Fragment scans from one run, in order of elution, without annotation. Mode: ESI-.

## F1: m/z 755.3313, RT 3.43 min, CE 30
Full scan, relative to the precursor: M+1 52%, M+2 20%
{397.135 [3] 415.164 [8] 419.102 [8] 695.314 [100] 695.373 [12] 695.638 [7]}

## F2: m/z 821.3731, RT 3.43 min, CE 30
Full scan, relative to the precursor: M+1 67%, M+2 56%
{147.029 [93] 301.218 [100]}

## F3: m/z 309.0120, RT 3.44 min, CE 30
{59.017 [40] 61.988 [55] 151.024 [100] 151.033 [18]}

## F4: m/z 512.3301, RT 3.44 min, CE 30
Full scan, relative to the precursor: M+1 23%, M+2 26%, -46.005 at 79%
{451.276 [11] 512.335 [100]}

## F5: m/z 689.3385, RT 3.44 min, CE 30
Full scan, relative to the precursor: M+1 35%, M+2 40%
{689.338 [100] 689.373 [19]}

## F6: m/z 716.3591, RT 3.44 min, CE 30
{61.991 [100] 397.132 [84]}

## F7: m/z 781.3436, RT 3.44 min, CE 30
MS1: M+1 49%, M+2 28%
{61.988 [3] 721.292 [22] 721.321 [100]}

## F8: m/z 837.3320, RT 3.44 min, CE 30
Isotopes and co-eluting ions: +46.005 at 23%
{151.021 [17] 695.311 [59] 777.298 [100] 777.375 [50]}

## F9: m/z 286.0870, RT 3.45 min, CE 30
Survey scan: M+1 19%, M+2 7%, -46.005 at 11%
{59.014 [16] 61.991 [61] 141.011 [100]}

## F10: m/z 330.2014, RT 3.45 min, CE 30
{61.991 [16] 143.119 [50] 234.014 [63] 258.069 [100]}

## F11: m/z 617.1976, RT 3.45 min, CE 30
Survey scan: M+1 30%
{541.182 [82] 541.196 [18] 585.156 [29] 585.175 [100] 585.206 [19]}

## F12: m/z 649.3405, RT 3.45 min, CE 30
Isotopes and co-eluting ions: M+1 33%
{251.199 [27] 397.136 [100] 415.131 [68]}

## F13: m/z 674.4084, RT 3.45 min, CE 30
{101.026 [4] 119.037 [5] 144.061 [6] 161.051 [10] 235.086 [5] 236.082 [7] 262.083 [5] 263.098 [5] 275.206 [20] 276.204 [44] 397.130 [100] 398.143 [80] 415.149 [16] 416.147 [46]}

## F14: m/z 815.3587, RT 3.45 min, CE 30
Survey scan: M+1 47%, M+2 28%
{141.017 [22] 357.200 [4] 673.341 [18] 695.296 [100] 695.324 [52] 695.351 [18]}

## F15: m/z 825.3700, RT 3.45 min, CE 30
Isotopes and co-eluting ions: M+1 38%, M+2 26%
{151.024 [100]}

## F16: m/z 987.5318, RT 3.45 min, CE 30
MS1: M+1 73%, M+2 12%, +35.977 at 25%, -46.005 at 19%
{987.481 [17] 987.509 [17] 987.536 [100] 987.612 [17]}

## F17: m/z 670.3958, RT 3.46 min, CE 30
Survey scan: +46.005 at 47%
{71.014 [20] 262.084 [29] 262.096 [100] 596.331 [57] 610.291 [44]}

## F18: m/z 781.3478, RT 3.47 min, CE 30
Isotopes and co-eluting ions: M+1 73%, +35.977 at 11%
{61.994 [3] 699.341 [18] 721.324 [100] 721.353 [36]}

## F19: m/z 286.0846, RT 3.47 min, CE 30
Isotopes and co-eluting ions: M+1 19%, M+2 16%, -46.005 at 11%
{141.013 [100] 199.993 [26]}

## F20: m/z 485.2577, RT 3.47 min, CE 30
{59.018 [5] 201.023 [68] 300.158 [20] 485.257 [100]}

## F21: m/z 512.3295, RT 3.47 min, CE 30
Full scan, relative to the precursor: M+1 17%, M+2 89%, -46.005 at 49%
{512.335 [100]}

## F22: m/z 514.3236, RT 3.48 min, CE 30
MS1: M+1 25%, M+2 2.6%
{186.129 [6] 470.276 [40] 470.304 [100] 470.356 [8] 484.310 [6] 514.321 [40]}

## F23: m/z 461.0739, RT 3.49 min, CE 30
{59.013 [29] 298.984 [32] 299.001 [97] 316.999 [100]}

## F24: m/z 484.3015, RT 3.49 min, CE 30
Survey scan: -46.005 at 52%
{140.011 [95] 140.020 [42] 196.033 [100]}

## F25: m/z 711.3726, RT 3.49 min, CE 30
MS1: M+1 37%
{119.033 [2] 397.129 [100] 415.143 [18] 651.341 [10] 651.371 [13]}

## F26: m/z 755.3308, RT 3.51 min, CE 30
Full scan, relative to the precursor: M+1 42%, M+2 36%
{357.190 [6] 419.102 [2] 437.127 [2] 695.310 [100]}

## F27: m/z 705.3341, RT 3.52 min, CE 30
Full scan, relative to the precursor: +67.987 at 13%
{245.065 [3] 275.199 [11] 305.083 [3] 397.134 [100] 415.114 [23] 415.152 [7] 645.083 [8] 645.302 [17]}

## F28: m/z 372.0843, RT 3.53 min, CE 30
{42.001 [99] 61.989 [87] 85.032 [47] 134.047 [20] 139.032 [100] 268.087 [56] 372.086 [65]}

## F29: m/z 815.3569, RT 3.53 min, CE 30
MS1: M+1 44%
{61.990 [3] 141.020 [20] 437.130 [14] 635.276 [6] 673.355 [9] 695.273 [9] 695.298 [23] 695.318 [100]}

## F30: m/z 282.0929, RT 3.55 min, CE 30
{57.039 [19] 59.016 [86] 61.990 [25] 65.999 [100] 69.034 [61] 82.959 [54] 96.964 [16] 97.030 [16] 112.046 [98] 113.025 [39] 125.064 [53] 141.056 [52] 157.053 [51] 169.047 [32]}

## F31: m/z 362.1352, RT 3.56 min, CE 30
{59.015 [93] 218.002 [51] 219.007 [51] 247.107 [27] 272.000 [100] 301.956 [75]}

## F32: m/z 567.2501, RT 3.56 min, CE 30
{201.027 [41] 507.209 [13] 507.227 [100]}

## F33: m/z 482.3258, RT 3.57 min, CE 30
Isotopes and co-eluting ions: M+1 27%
{59.012 [3] 140.011 [3] 239.981 [18] 240.237 [4] 240.800 [7] 240.854 [7] 241.071 [11] 241.176 [7] 242.860 [18] 244.722 [14] 245.125 [4] 353.890 [21] 421.274 [14] 482.323 [100]}

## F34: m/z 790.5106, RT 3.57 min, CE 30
{241.014 [1] 670.280 [1] 790.521 [100]}

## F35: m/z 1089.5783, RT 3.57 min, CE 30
{790.509 [9] 862.194 [5] 1089.585 [100]}

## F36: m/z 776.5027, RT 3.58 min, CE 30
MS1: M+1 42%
{746.378 [1] 776.508 [100]}

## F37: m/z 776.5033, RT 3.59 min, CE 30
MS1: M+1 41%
{776.508 [100] 776.586 [1]}

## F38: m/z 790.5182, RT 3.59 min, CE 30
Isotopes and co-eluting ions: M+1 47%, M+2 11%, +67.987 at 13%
{241.012 [1] 776.510 [2] 790.521 [100]}

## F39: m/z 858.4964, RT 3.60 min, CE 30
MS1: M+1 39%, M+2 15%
{776.484 [32] 776.511 [50] 798.484 [100] 858.495 [46]}

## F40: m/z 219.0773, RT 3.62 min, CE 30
{59.015 [100] 61.019 [19] 114.968 [28] 147.055 [13] 158.978 [44] 159.030 [22]}

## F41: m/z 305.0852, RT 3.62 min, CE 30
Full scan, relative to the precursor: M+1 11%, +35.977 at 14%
{59.014 [100] 61.990 [13] 113.027 [58] 122.074 [36] 141.005 [64] 143.001 [65]}

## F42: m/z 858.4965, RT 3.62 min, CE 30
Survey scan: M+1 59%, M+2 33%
{61.987 [5] 776.447 [7] 776.513 [100] 776.545 [5] 798.473 [97] 858.493 [69]}

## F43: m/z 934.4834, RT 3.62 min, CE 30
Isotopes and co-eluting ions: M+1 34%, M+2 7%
{814.445 [10] 814.465 [2] 817.419 [16] 817.442 [25] 874.472 [100] 874.525 [3] 890.433 [7]}

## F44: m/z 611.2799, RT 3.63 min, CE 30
{61.987 [3] 571.107 [14] 571.459 [14] 572.234 [37] 611.279 [100]}

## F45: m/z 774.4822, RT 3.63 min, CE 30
{774.490 [100]}

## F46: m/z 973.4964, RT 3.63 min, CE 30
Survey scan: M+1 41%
{61.994 [3] 856.439 [97] 856.477 [100] 856.533 [21] 900.464 [30] 900.517 [30] 929.453 [82] 929.493 [58] 955.472 [17] 973.504 [76]}

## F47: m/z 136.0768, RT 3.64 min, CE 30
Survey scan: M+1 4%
{106.043 [100]}

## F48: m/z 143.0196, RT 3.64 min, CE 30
{59.013 [100]}

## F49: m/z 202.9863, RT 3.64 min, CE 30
{59.014 [100] 60.019 [2] 156.982 [3]}

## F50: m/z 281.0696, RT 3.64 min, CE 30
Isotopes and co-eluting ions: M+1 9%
{58.029 [48] 61.990 [100] 123.003 [47] 126.027 [95] 200.958 [60]}

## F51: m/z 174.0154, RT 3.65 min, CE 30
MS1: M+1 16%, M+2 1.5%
{61.990 [100]}

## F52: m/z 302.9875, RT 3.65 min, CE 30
{59.014 [55] 115.023 [17] 141.002 [100] 159.004 [20] 161.006 [15] 161.016 [15] 201.021 [6]}

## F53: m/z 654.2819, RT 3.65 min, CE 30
{261.992 [40] 538.249 [32] 594.267 [100] 654.285 [56]}

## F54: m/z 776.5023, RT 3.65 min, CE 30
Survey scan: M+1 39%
{241.011 [1] 774.037 [1] 776.507 [100]}

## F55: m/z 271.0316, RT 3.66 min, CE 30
{96.959 [100]}

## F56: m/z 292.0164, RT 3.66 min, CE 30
{61.992 [17] 137.997 [100] 150.041 [52]}

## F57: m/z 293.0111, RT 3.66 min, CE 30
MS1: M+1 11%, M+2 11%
{43.000 [15] 59.015 [8] 68.998 [13] 120.977 [33] 221.150 [8] 230.992 [100] 232.922 [8] 233.041 [31]}

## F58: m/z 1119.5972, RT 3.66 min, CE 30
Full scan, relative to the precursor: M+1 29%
{541.170 [29] 817.380 [14] 843.362 [7] 843.384 [22] 843.427 [16] 863.388 [11] 1119.581 [21] 1119.603 [100]}

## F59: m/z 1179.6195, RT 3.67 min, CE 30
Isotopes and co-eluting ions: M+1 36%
{541.168 [5] 817.376 [10] 843.391 [6] 1119.580 [100] 1119.615 [61] 1119.667 [4] 1119.702 [5]}

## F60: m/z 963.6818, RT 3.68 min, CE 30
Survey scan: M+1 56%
{119.947 [1] 833.320 [1] 877.807 [1] 963.690 [100]}

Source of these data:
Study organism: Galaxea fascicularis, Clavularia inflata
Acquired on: ABI Sciex 6600 TripleTOF
Treatment: control (27 °C)
Time: 72 h
Material: whole coral holobiont
Method: HILIC, negative mode
Sample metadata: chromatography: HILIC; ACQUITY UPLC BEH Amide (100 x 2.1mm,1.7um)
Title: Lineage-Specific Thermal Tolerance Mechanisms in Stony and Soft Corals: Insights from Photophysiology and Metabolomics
